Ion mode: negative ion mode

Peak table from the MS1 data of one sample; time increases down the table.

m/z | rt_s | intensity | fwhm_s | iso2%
220.819 | 134 | 2.1e1 | 16 | -
320.755 | 134 | 1.6e1 | 10 | -
166.883 | 136 | 1.6e1 | 17 | -
444.667 | 137 | 1.8e1 | 11 | -
284.114 | 137 | 1.6e1 | 4 | -
144.891 | 138 | 3.1e1 | 58 | -
363.703 | 138 | 2.4e1 | 9 | -
140.893 | 138 | 2.1e1 | 33 | -
102.930 | 138 | 1.4e1 | 4 | -
361.712 | 139 | 2.2e1 | 12 | -
368.730 | 139 | 1.7e1 | 4 | -
362.707 | 140 | 3.3e1 | 17 | -
218.824 | 141 | 1.6e1 | 9 | -
316.859 | 142 | 1.2e1 | 13 | -
246.848 | 143 | 2.5e1 | 31 | -
449.671 | 143 | 1.9e1 | 7 | -
299.773 | 145 | 2.7e1 | 12 | -
202.888 | 145 | 2.1e1 | 13 | -
218.819 | 145 | 1.2e1 | 7 | -
301.773 | 146 | 3.1e1 | 16 | -
360.711 | 146 | 3.1e1 | 7 | -
246.924 | 146 | 2.8e1 | 7 | -
296.782 | 146 | 2.6e1 | 26 | -
142.889 | 146 | 2.0e1 | 45 | -
247.930 | 146 | 1.8e1 | 13 | -
184.883 | 146 | 1.2e1 | 27 | -
148.895 | 147 | 1.9e1 | 6 | -
217.823 | 147 | 1.4e1 | 14 | -
243.850 | 149 | 2.0e1 | 8 | -
101.963 | 149 | 1.2e1 | 12 | -
366.711 | 150 | 2.2e1 | 10 | -
166.889 | 150 | 2.0e1 | 9 | -
447.664 | 150 | 1.7e1 | 8 | -
237.863 | 151 | 1.3e1 | 10 | -
461.934 | 152 | 3.0e1 | 4 | -
531.887 | 152 | 2.1e1 | 4 | -
270.853 | 153 | 2.4e1 | 54 | -
236.858 | 153 | 1.8e1 | 8 | -
148.893 | 153 | 1.8e1 | 8 | -
102.934 | 154 | 2.2e1 | 14 | -
